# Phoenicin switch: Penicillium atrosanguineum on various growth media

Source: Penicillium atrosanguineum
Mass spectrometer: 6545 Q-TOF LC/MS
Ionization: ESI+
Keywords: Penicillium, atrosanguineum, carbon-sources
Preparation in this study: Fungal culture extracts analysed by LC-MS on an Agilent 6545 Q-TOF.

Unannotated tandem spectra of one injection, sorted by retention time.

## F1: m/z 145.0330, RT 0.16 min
| m/z | rel. int. |
|---|---|
| 104.0085 | 999 |
| 62.9816 | 299 |
| 96.9605 | 194 |
| 84.9586 | 31 |
| 94.9630 | 23 |
| 110.0119 | 20 |

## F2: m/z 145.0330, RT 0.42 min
| m/z | rel. int. |
|---|---|
| 104.0093 | 999 |
| 96.9606 | 118 |
| 62.9817 | 118 |
| 85.9454 | 62 |
| 100.9172 | 44 |
| 103.9530 | 27 |
| 47.9602 | 25 |

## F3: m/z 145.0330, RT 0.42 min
| m/z | rel. int. |
|---|---|
| 62.9818 | 999 |
| 104.0086 | 569 |
| 55.9336 | 125 |
| 96.9603 | 66 |
| 60.9871 | 60 |
| 58.9611 | 29 |
| 66.0183 | 21 |

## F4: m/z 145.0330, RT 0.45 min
| m/z | rel. int. |
|---|---|
| 104.0087 | 999 |
| 62.9817 | 133 |
| 96.9604 | 129 |
| 85.9453 | 91 |
| 55.9349 | 71 |
| 43.0180 | 36 |

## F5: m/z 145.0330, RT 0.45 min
| m/z | rel. int. |
|---|---|
| 62.9817 | 999 |
| 104.0095 | 414 |
| 55.9344 | 106 |
| 72.9385 | 42 |
| 113.9655 | 37 |
| 90.9880 | 28 |

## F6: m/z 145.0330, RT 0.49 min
| m/z | rel. int. |
|---|---|
| 62.9818 | 999 |
| 104.0089 | 391 |
| 55.9335 | 115 |
| 82.9414 | 29 |
| 60.9870 | 22 |

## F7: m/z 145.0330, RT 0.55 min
| m/z | rel. int. |
|---|---|
| 62.9818 | 999 |
| 104.0086 | 593 |
| 55.9333 | 146 |

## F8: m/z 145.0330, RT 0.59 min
| m/z | rel. int. |
|---|---|
| 104.0085 | 999 |
| 62.9815 | 164 |
| 96.9601 | 151 |
| 85.9435 | 52 |
| 126.9723 | 43 |
| 93.9613 | 41 |
| 103.9532 | 40 |
| 100.9309 | 33 |
| 62.9295 | 30 |

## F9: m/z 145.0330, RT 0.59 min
| m/z | rel. int. |
|---|---|
| 62.9818 | 999 |
| 104.0092 | 398 |
| 55.9335 | 190 |
| 73.9456 | 50 |
| 96.9603 | 21 |

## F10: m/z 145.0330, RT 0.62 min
| m/z | rel. int. |
|---|---|
| 104.0088 | 999 |
| 96.9607 | 164 |
| 62.9817 | 102 |
| 90.9873 | 28 |

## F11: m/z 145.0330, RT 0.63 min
| m/z | rel. int. |
|---|---|
| 62.9817 | 999 |
| 104.0094 | 980 |
| 55.9337 | 139 |
| 60.9871 | 110 |
| 96.9603 | 93 |
| 72.9359 | 77 |
| 103.9567 | 68 |
| 40.9689 | 62 |
| 43.0179 | 41 |
| 62.9296 | 40 |

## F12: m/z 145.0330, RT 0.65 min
| m/z | rel. int. |
|---|---|
| 104.0087 | 999 |
| 62.9817 | 184 |
| 96.9605 | 101 |
| 94.9628 | 23 |
| 98.9340 | 21 |

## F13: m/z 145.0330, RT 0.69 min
| m/z | rel. int. |
|---|---|
| 104.0090 | 999 |
| 62.9820 | 327 |
| 96.9609 | 127 |
| 103.9569 | 34 |
| 105.9752 | 30 |
| 90.9875 | 25 |

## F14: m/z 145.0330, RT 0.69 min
| m/z | rel. int. |
|---|---|
| 62.9820 | 999 |
| 104.0087 | 662 |
| 55.9333 | 133 |
| 60.9848 | 31 |
| 108.9380 | 30 |

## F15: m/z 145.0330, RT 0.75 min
| m/z | rel. int. |
|---|---|
| 62.9820 | 999 |
| 104.0086 | 649 |
| 55.9336 | 151 |
| 85.9439 | 54 |
| 86.9645 | 49 |
| 99.9373 | 45 |
| 114.9528 | 40 |
| 72.9357 | 36 |
| 56.9432 | 24 |
| 69.0180 | 23 |

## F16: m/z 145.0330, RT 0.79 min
| m/z | rel. int. |
|---|---|
| 104.0087 | 999 |
| 62.9818 | 154 |
| 96.9603 | 119 |

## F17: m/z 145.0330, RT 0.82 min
| m/z | rel. int. |
|---|---|
| 104.0085 | 999 |
| 96.9605 | 170 |
| 62.9818 | 155 |
| 55.9341 | 83 |
| 70.9802 | 41 |

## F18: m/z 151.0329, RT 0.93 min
| m/z | rel. int. |
|---|---|
| 110.0088 | 999 |
| 66.0186 | 393 |
| 68.9823 | 265 |

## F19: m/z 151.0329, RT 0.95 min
| m/z | rel. int. |
|---|---|
| 110.0087 | 999 |
| 66.0184 | 354 |
| 68.9822 | 229 |

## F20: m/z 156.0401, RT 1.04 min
| m/z | rel. int. |
|---|---|
| 156.0421 | 999 |
| 112.0518 | 267 |
| 110.0707 | 126 |
| 96.9673 | 17 |
| 72.0794 | 14 |
| 85.0745 | 10 |
| 95.0604 | 10 |
| 112.0876 | 6 |
| 83.0610 | 6 |

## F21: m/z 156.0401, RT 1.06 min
| m/z | rel. int. |
|---|---|
| 156.0423 | 999 |
| 112.0520 | 278 |
| 110.0706 | 41 |
| 96.9676 | 20 |
| 68.9738 | 17 |
| 85.0748 | 8 |

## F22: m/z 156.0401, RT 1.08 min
| m/z | rel. int. |
|---|---|
| 156.0426 | 999 |
| 112.0524 | 281 |
| 110.0712 | 47 |
| 96.9684 | 14 |

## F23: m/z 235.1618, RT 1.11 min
| m/z | rel. int. |
|---|---|
| 118.0866 | 999 |
| 59.0729 | 809 |
| 58.0650 | 567 |

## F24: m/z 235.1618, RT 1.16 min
| m/z | rel. int. |
|---|---|
| 118.0864 | 999 |
| 59.0728 | 806 |
| 58.0649 | 541 |

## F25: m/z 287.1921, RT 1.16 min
| m/z | rel. int. |
|---|---|
| 144.1017 | 999 |
| 104.1070 | 203 |
| 287.1961 | 172 |
| 184.0639 | 21 |

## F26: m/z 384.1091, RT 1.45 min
| m/z | rel. int. |
|---|---|
| 162.0767 | 999 |
| 188.0566 | 569 |
| 192.0514 | 529 |
| 136.0618 | 507 |
| 252.0720 | 255 |
| 148.0609 | 240 |
| 234.0614 | 151 |
| 57.0328 | 111 |
| 206.0664 | 99 |
| 119.0349 | 75 |
| 69.0335 | 49 |
| 85.0286 | 44 |
| 216.0506 | 44 |
| 121.0499 | 43 |
| 70.0281 | 38 |
| 73.0274 | 36 |
| 146.0445 | 29 |
| 97.0285 | 28 |
| 41.0374 | 27 |
| 99.0068 | 25 |
| 109.0495 | 25 |
| 190.0542 | 25 |

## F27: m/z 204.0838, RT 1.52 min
| m/z | rel. int. |
|---|---|
| 138.0547 | 999 |
| 126.0548 | 254 |
| 144.0652 | 195 |
| 168.0653 | 169 |
| 186.0756 | 96 |
| 204.0865 | 82 |
| 98.0591 | 55 |
| 84.0440 | 45 |
| 109.0282 | 44 |
| 96.0436 | 32 |
| 81.0324 | 21 |

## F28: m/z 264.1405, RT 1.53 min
| m/z | rel. int. |
|---|---|
| 138.0549 | 999 |
| 204.0868 | 531 |
| 168.0651 | 380 |
| 186.0761 | 360 |
| 126.0550 | 317 |
| 144.0652 | 134 |
| 98.0601 | 27 |

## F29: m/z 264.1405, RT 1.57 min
| m/z | rel. int. |
|---|---|
| 138.0548 | 999 |
| 204.0870 | 471 |
| 186.0764 | 398 |
| 168.0652 | 376 |
| 126.0550 | 317 |
| 144.0656 | 155 |
| 98.0598 | 54 |
| 84.0442 | 44 |

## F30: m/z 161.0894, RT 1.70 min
| m/z | rel. int. |
|---|---|
| 72.0803 | 999 |
| 118.0863 | 286 |
| 115.0861 | 182 |
| 55.0546 | 36 |

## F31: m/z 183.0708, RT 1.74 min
| m/z | rel. int. |
|---|---|
| 140.0676 | 999 |
| 97.9689 | 983 |
| 183.0730 | 541 |
| 72.0798 | 302 |
| 141.9563 | 287 |
| 150.9935 | 188 |
| 166.0499 | 182 |
| 165.0759 | 144 |
| 165.0637 | 125 |
| 125.0673 | 117 |
| 69.0426 | 88 |
| 123.0900 | 87 |
| 167.0122 | 76 |
| 98.9752 | 74 |
| 147.0655 | 63 |
| 169.9606 | 57 |
| 142.1407 | 54 |
| 139.8303 | 31 |
| 140.1002 | 25 |

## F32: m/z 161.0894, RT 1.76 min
| m/z | rel. int. |
|---|---|
| 72.0806 | 999 |
| 118.0865 | 369 |
| 115.0867 | 123 |
| 55.0530 | 21 |

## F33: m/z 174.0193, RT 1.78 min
| m/z | rel. int. |
|---|---|
| 138.0006 | 999 |
| 111.9851 | 307 |
| 156.0111 | 240 |
| 110.0054 | 215 |
| 56.9791 | 112 |
| 83.9900 | 68 |
| 55.9347 | 32 |
| 72.0791 | 21 |

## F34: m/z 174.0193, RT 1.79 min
| m/z | rel. int. |
|---|---|
| 138.0010 | 999 |
| 156.0118 | 378 |
| 111.9854 | 346 |
| 83.9900 | 144 |
| 56.9795 | 113 |
| 110.0058 | 100 |
| 45.0335 | 73 |
| 84.9744 | 41 |
| 84.0787 | 36 |
| 82.9949 | 21 |

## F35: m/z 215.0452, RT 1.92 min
| m/z | rel. int. |
|---|---|
| 169.0605 | 999 |
| 215.0488 | 297 |
| 125.0711 | 134 |

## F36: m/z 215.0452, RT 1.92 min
| m/z | rel. int. |
|---|---|
| 125.0710 | 999 |
| 169.0610 | 603 |
| 141.0661 | 112 |
| 97.0763 | 73 |
| 151.0504 | 47 |
| 215.0458 | 23 |
| 84.0436 | 21 |
| 107.0487 | 20 |

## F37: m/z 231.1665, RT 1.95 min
| m/z | rel. int. |
|---|---|
| 72.0806 | 999 |
| 231.1691 | 134 |
| 156.0115 | 127 |
| 213.0327 | 121 |
| 138.0003 | 74 |
| 185.1644 | 63 |
| 132.1015 | 61 |
| 185.0374 | 59 |
| 55.0538 | 48 |
| 86.0959 | 47 |
| 174.0219 | 42 |

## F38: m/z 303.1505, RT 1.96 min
| m/z | rel. int. |
|---|---|
| 173.0920 | 999 |
| 131.0813 | 601 |
| 191.1025 | 297 |
| 113.0595 | 101 |
| 303.1546 | 92 |
| 114.0542 | 77 |
| 155.0806 | 36 |
| 285.1438 | 21 |

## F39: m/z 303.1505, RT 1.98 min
| m/z | rel. int. |
|---|---|
| 173.0924 | 999 |
| 131.0815 | 569 |
| 191.1026 | 309 |
| 114.0547 | 89 |
| 113.0597 | 86 |
| 303.1548 | 85 |
| 155.0810 | 37 |

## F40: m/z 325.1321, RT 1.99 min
| m/z | rel. int. |
|---|---|
| 325.1368 | 999 |
| 136.0360 | 218 |
| 153.0523 | 204 |
| 213.0853 | 130 |
| 195.0727 | 99 |
| 237.1201 | 97 |
| 135.0416 | 96 |
| 295.1270 | 69 |
| 107.0573 | 59 |
| 109.0499 | 56 |
| 178.0479 | 40 |
| 151.0723 | 37 |
| 307.1277 | 30 |
| 152.0315 | 28 |
| 139.0231 | 28 |
| 219.1092 | 27 |
| 265.1157 | 25 |
| 123.0655 | 25 |
| 233.1127 | 22 |
| 196.0827 | 22 |
| 178.0709 | 20 |
| 283.1256 | 19 |

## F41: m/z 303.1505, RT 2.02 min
| m/z | rel. int. |
|---|---|
| 173.0925 | 999 |
| 131.0818 | 494 |
| 191.1027 | 334 |
| 113.0597 | 101 |
| 114.0546 | 87 |
| 155.0816 | 26 |

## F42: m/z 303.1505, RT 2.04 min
| m/z | rel. int. |
|---|---|
| 173.0922 | 999 |
| 131.0815 | 560 |
| 191.1028 | 326 |
| 113.0598 | 118 |
| 114.0546 | 103 |
| 155.0814 | 45 |

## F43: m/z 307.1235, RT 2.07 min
| m/z | rel. int. |
|---|---|
| 234.1128 | 999 |
| 128.0705 | 472 |
| 107.0489 | 420 |
| 44.0488 | 62 |
| 127.0504 | 44 |
| 141.1027 | 41 |
| 126.0976 | 40 |
| 184.0566 | 37 |
| 70.0638 | 37 |
| 127.0621 | 36 |
| 100.0406 | 34 |
| 173.9858 | 29 |
| 293.0776 | 29 |
| 223.0759 | 27 |
| 112.0770 | 25 |
| 212.1714 | 25 |
| 85.0766 | 20 |

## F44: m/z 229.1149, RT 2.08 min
| m/z | rel. int. |
|---|---|
| 211.1076 | 999 |
| 141.1016 | 464 |
| 169.0972 | 129 |
| 121.0649 | 117 |
| 86.0964 | 43 |
| 201.1228 | 39 |
| 183.1118 | 32 |
| 113.0342 | 30 |

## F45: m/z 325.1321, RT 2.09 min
| m/z | rel. int. |
|---|---|
| 325.1363 | 999 |
| 135.0417 | 372 |
| 213.0865 | 340 |
| 136.0364 | 263 |
| 153.0529 | 225 |
| 195.0743 | 173 |
| 153.0647 | 170 |
| 295.1280 | 170 |
| 237.1204 | 149 |
| 123.0652 | 96 |
| 307.1288 | 88 |
| 199.9289 | 83 |
| 152.0306 | 73 |
| 283.1286 | 71 |
| 219.1085 | 68 |
| 201.1229 | 60 |
| 100.0757 | 55 |
| 151.0701 | 54 |
| 173.0960 | 51 |
| 107.0592 | 51 |
| 72.0819 | 50 |
| 114.0661 | 48 |

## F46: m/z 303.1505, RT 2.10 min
| m/z | rel. int. |
|---|---|
| 173.0924 | 999 |
| 131.0815 | 616 |
| 191.1022 | 369 |
| 113.0592 | 140 |
| 114.0549 | 82 |
| 285.1443 | 60 |
| 86.0609 | 49 |
| 155.0812 | 42 |
| 41.0373 | 23 |
| 95.0503 | 21 |

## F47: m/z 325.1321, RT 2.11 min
| m/z | rel. int. |
|---|---|
| 325.1358 | 999 |
| 136.0357 | 420 |
| 213.0837 | 283 |
| 71.0675 | 149 |
| 109.0501 | 138 |
| 295.1236 | 136 |
| 195.0711 | 120 |
| 132.0660 | 111 |
| 131.0825 | 94 |
| 207.1066 | 94 |
| 135.0413 | 91 |
| 86.0934 | 90 |
| 107.0569 | 68 |
| 237.1202 | 67 |
| 209.1660 | 60 |
| 212.1406 | 57 |
| 322.0857 | 53 |
| 201.0690 | 51 |
| 152.0676 | 49 |
| 112.0074 | 47 |
| 178.0438 | 47 |
| 72.0792 | 46 |

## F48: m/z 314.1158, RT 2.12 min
| m/z | rel. int. |
|---|---|
| 229.0935 | 999 |
| 151.0973 | 885 |
| 171.0266 | 811 |
| 148.0398 | 732 |
| 60.0542 | 728 |
| 156.0768 | 645 |
| 166.0814 | 557 |
| 126.0899 | 502 |
| 165.0217 | 353 |
| 168.0262 | 352 |
| 56.0495 | 343 |
| 222.1219 | 342 |
| 255.1400 | 331 |
| 238.0356 | 222 |

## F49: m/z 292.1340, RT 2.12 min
| m/z | rel. int. |
|---|---|
| 232.0814 | 999 |
| 126.0551 | 919 |
| 214.0728 | 658 |
| 168.0654 | 431 |
| 186.0753 | 167 |
| 108.0455 | 133 |
| 127.0386 | 109 |
| 138.0545 | 104 |
| 60.0455 | 78 |
| 292.1380 | 77 |
| 248.1221 | 57 |
| 197.1285 | 51 |
| 247.1024 | 47 |
| 172.0579 | 38 |
| 196.0619 | 26 |
| 127.0853 | 25 |
| 166.0601 | 24 |
| 274.1233 | 24 |
| 144.0666 | 21 |
| 84.0468 | 20 |

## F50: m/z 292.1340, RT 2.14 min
| m/z | rel. int. |
|---|---|
| 232.0806 | 999 |
| 126.0545 | 710 |
| 168.0654 | 444 |
| 214.0711 | 440 |
| 138.0542 | 204 |
| 186.0766 | 155 |
| 108.0443 | 109 |
| 292.1373 | 86 |
| 238.7666 | 44 |
| 172.0572 | 41 |
| 142.0311 | 41 |
| 251.0871 | 39 |
| 213.9666 | 36 |
| 106.0486 | 36 |
| 211.0714 | 33 |
| 60.0433 | 32 |
| 155.0342 | 30 |
| 109.0463 | 30 |
| 137.0810 | 27 |
| 98.0591 | 25 |
| 264.1339 | 23 |
| 84.0435 | 21 |

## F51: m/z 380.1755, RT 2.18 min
| m/z | rel. int. |
|---|---|
| 147.0767 | 999 |
| 380.1802 | 813 |
| 234.1120 | 738 |
| 118.0491 | 88 |
| 291.1342 | 60 |
| 363.1574 | 55 |
| 362.1698 | 52 |
| 289.1442 | 44 |
| 249.0867 | 36 |
| 74.0616 | 29 |
| 363.0676 | 23 |
| 319.1891 | 22 |

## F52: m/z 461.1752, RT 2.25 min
| m/z | rel. int. |
|---|---|
| 417.1944 | 999 |
| 185.0965 | 135 |
| 86.0962 | 35 |
| 418.1953 | 35 |
| 186.1063 | 29 |
| 358.1230 | 22 |
| 384.1330 | 21 |

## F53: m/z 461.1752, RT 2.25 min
| m/z | rel. int. |
|---|---|
| 417.1948 | 999 |
| 185.0982 | 937 |
| 358.1204 | 286 |
| 186.1057 | 173 |
| 232.0963 | 48 |
| 418.1990 | 46 |
| 184.0893 | 37 |
| 234.1110 | 36 |
| 406.6727 | 27 |
| 338.6625 | 25 |
| 187.2258 | 22 |
| 170.0958 | 22 |
| 384.0996 | 21 |
| 86.0964 | 20 |

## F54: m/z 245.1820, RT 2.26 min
| m/z | rel. int. |
|---|---|
| 86.0965 | 999 |
| 245.1848 | 147 |
| 132.1016 | 123 |
| 199.1815 | 66 |
| 199.1322 | 40 |
| 161.0950 | 28 |
| 129.0996 | 21 |

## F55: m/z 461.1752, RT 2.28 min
| m/z | rel. int. |
|---|---|
| 417.1943 | 999 |
| 185.0979 | 889 |
| 186.1062 | 274 |
| 358.1215 | 191 |
| 86.0966 | 88 |
| 127.0337 | 83 |
| 418.2001 | 81 |
| 150.0902 | 58 |
| 301.1015 | 42 |
| 232.0953 | 37 |
| 234.1128 | 36 |
| 184.0846 | 36 |
| 60.0808 | 34 |
| 237.0073 | 34 |
| 214.0830 | 32 |
| 344.8664 | 32 |
| 402.1133 | 30 |
| 228.1132 | 29 |
| 359.2754 | 27 |
| 289.1500 | 27 |
| 255.0567 | 21 |

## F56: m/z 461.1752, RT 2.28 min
| m/z | rel. int. |
|---|---|
| 185.0981 | 999 |
| 126.0241 | 358 |
| 127.0318 | 271 |
| 60.0808 | 171 |
| 126.0562 | 64 |
| 157.0638 | 62 |
| 181.0444 | 51 |
| 127.0656 | 40 |
| 58.0647 | 39 |
| 45.0549 | 39 |
| 176.0691 | 37 |
| 275.1358 | 32 |
| 155.1172 | 31 |
| 124.0373 | 30 |
| 234.1102 | 30 |
| 243.0472 | 29 |
| 374.1196 | 29 |
| 72.0820 | 29 |
| 101.1044 | 28 |
| 142.0213 | 28 |
| 184.0888 | 27 |
| 134.0589 | 26 |

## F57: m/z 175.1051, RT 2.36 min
| m/z | rel. int. |
|---|---|
| 86.0962 | 999 |
| 132.1016 | 260 |
| 129.1019 | 256 |
| 69.0700 | 42 |
| 60.0565 | 37 |
| 44.0485 | 33 |
| 130.0952 | 29 |
| 101.9401 | 28 |

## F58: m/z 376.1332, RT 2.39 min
| m/z | rel. int. |
|---|---|
| 295.0979 | 999 |
| 359.1123 | 676 |
| 225.0910 | 671 |
| 323.0916 | 482 |
| 279.1011 | 464 |
| 269.1175 | 388 |
| 175.0377 | 283 |
| 297.1097 | 281 |
| 313.1056 | 280 |
| 376.1365 | 189 |
| 159.0443 | 183 |
| 247.0779 | 144 |
| 178.0595 | 126 |
| 286.1407 | 119 |
| 341.1027 | 110 |
| 60.0421 | 109 |
| 251.1089 | 106 |
| 243.1011 | 100 |
| 99.0439 | 97 |
| 233.1285 | 96 |
| 119.0528 | 93 |
| 314.1366 | 85 |

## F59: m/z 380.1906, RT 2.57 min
| m/z | rel. int. |
|---|---|
| 380.1960 | 999 |
| 166.0983 | 482 |
| 273.1470 | 244 |
| 167.1062 | 42 |
| 274.1519 | 33 |
| 165.0539 | 25 |
| 118.0866 | 23 |
| 299.1378 | 23 |
| 120.0811 | 17 |
| 235.1066 | 16 |
| 96.0440 | 13 |
| 171.0799 | 11 |
| 281.1084 | 10 |

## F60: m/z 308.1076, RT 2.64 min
| m/z | rel. int. |
|---|---|
| 234.1118 | 999 |
| 262.1065 | 240 |
| 233.1021 | 228 |
| 156.0651 | 129 |
| 278.0236 | 128 |
| 202.0726 | 113 |
| 138.0662 | 67 |
| 224.0369 | 67 |
| 107.0486 | 64 |
| 179.0500 | 61 |
| 134.0430 | 61 |
| 266.9549 | 58 |
| 174.0537 | 52 |
| 111.9671 | 48 |
| 290.2618 | 45 |
| 290.0618 | 37 |
| 60.0564 | 28 |
| 292.1552 | 27 |

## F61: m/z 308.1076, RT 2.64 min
| m/z | rel. int. |
|---|---|
| 234.1120 | 999 |
| 107.0490 | 764 |
| 128.0699 | 451 |
| 233.1034 | 240 |
| 156.0673 | 178 |
| 262.1052 | 148 |
| 130.0479 | 86 |
| 95.0840 | 78 |
| 183.0119 | 78 |
| 114.0540 | 74 |
| 182.0827 | 60 |
| 126.0931 | 50 |
| 84.0816 | 48 |
| 198.0753 | 28 |
| 83.0485 | 26 |
| 244.0905 | 22 |

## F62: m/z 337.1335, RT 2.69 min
| m/z | rel. int. |
|---|---|
| 234.1125 | 999 |
| 69.0336 | 383 |
| 107.0488 | 256 |
| 150.0908 | 255 |
| 128.0706 | 226 |
| 41.0379 | 119 |
| 76.0377 | 88 |
| 216.1013 | 74 |
| 190.1259 | 65 |
| 147.0782 | 59 |
| 187.0748 | 50 |
| 206.0832 | 49 |
| 120.0816 | 39 |
| 88.0379 | 37 |
| 218.1171 | 35 |
| 235.1172 | 34 |
| 204.1034 | 33 |
| 265.1508 | 31 |
| 67.0532 | 29 |
| 275.0797 | 27 |
| 72.0792 | 23 |
| 46.0294 | 23 |

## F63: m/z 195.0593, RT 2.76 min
| m/z | rel. int. |
|---|---|
| 149.1075 | 999 |
| 123.0921 | 327 |
| 135.0933 | 133 |
| 122.0841 | 77 |
| 135.0293 | 65 |
| 68.9820 | 50 |
| 153.0347 | 47 |
| 141.0304 | 46 |
| 81.0702 | 45 |
| 151.1252 | 43 |
| 133.0525 | 42 |
| 81.9592 | 41 |
| 93.0161 | 37 |
| 43.0179 | 36 |
| 121.0760 | 35 |
| 85.0639 | 33 |
| 44.0576 | 28 |
| 132.0856 | 28 |
| 177.1038 | 28 |
| 149.1602 | 24 |
| 84.0823 | 23 |
| 121.0680 | 22 |
